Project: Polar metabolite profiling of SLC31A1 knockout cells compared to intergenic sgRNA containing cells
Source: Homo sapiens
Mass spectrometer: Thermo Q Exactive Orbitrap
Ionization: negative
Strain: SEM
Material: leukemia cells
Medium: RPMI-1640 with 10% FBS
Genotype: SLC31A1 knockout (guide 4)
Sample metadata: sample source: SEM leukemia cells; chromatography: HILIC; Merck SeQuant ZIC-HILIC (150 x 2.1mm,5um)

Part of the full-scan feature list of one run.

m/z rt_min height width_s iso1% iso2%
291.036 7.53 1.5e6 10 13 -
349.078 7.53 1.5e6 17 20 -
125.024 7.53 1.4e6 12 - -
184.025 7.53 8.4e5 13 - -
113.024 7.53 6.1e5 15 - -
222.062 7.53 5.5e5 9 - -
143.035 7.53 5.3e5 9 - -
345.047 7.53 3.4e5 23 - -
229.977 7.53 3.2e5 79 - -
435.078 7.53 2.7e5 12 - -
454.009 7.53 2.3e5 13 - -
285.025 7.53 2.1e5 25 - -
135.971 7.53 1.9e5 23 - -
288.072 7.55 1.4e6 12 14 -
319.067 7.55 1.3e6 14 9 36
249.042 7.55 6.4e5 6 - -
323.079 7.55 4.3e5 6 - -
151.061 7.55 3.0e5 10 - -
261.025 7.55 3.0e5 17 - -
198.004 7.55 2.2e5 9 - -
293.068 7.55 2.2e5 7 - -
345.064 7.55 2.2e5 6 - -
267.062 7.55 2.1e5 8 - -
388.089 7.55 2.0e5 13 - -
351.094 7.55 1.8e5 10 - -
188.025 7.56 7.0e5 9 - -
275.021 7.56 4.2e5 8 - -
301.037 7.56 4.1e5 8 - -
80.965 7.56 3.7e5 36 - -
203.037 7.56 2.9e5 6 - -
249.025 7.56 2.4e5 13 - -
306.064 7.56 2.2e5 5 - -
375.074 7.56 2.2e5 6 - -
286.970 7.56 2.2e5 6 - -
361.058 7.56 2.0e5 12 - -
132.030 7.56 1.8e5 8 - -
357.094 7.56 1.7e5 9 - -
333.064 7.56 1.7e5 8 - -
97.029 7.56 1.6e5 9 - -
208.993 7.58 4.8e5 9 - -
311.008 7.58 3.4e5 9 - -
406.067 7.58 3.0e5 6 - -
292.075 7.58 1.9e5 9 - -
180.067 7.60 1.2e6 11 - -
185.057 7.60 1.2e6 11 - -
276.041 7.60 4.5e5 9 - -
274.037 7.60 2.4e5 8 - -
416.947 7.60 2.2e5 37 - -
136.004 7.60 1.6e5 8 - -
96.977 7.62 3.6e5 30 - -
163.113 7.62 2.6e5 15 - -
190.094 7.64 2.2e6 10 - -
261.072 7.64 7.6e5 14 - -
101.004 7.64 7.0e5 9 - -
270.073 7.66 3.0e5 14 - -
320.043 7.66 2.9e5 10 - -
219.117 7.68 8.1e5 20 - -
396.971 7.68 6.1e5 8 - -
164.986 7.68 3.3e5 20 - -
201.982 7.68 2.3e5 36 - -
105.026 7.70 1.5e6 10 - -
105.050 7.70 1.1e6 7 - -
169.062 7.70 3.4e5 11 - -
254.006 7.72 2.2e6 15 - -
146.975 7.72 1.8e6 13 - -
254.999 7.72 1.4e6 15 - -
254.001 7.72 1.2e6 15 - -
233.047 7.72 1.2e6 24 - -
211.046 7.72 1.1e6 9 - -
367.015 7.72 4.5e5 10 - -
397.008 7.72 3.4e5 9 - -
218.121 7.72 2.7e5 17 - -
105.025 7.74 1.6e6 16 - -
215.067 7.74 8.2e5 11 - -
630.966 7.74 6.1e5 15 40 -
187.072 7.76 1.4e6 13 - -
105.012 7.76 1.4e6 10 - -
149.045 7.76 1.0e6 10 - -
235.991 7.76 6.5e5 9 - -
218.947 7.76 6.2e5 15 - -
401.053 7.76 5.6e5 24 - -
399.024 7.76 5.2e5 13 - -
248.973 7.76 2.8e5 97 - -
131.015 7.78 1.5e6 20 - -
255.006 7.78 1.1e6 15 - -
232.051 7.78 3.1e5 17 - -
101.004 7.79 8.8e5 8 - -
312.969 7.79 3.9e5 10 - -
188.013 7.79 3.5e5 14 - -
426.035 7.81 1.3e6 9 - -
130.019 7.81 4.8e5 24 - -
132.019 7.81 3.7e5 26 - -
333.019 7.81 2.6e5 14 - -
345.083 7.81 2.4e5 11 - -
594.092 7.81 2.1e5 14 - -
419.035 7.83 4.5e5 17 - -
263.058 7.83 4.1e5 9 - -
297.009 7.85 1.9e6 11 - -
287.041 7.85 1.9e6 11 16 -
191.020 7.85 1.7e6 15 - -
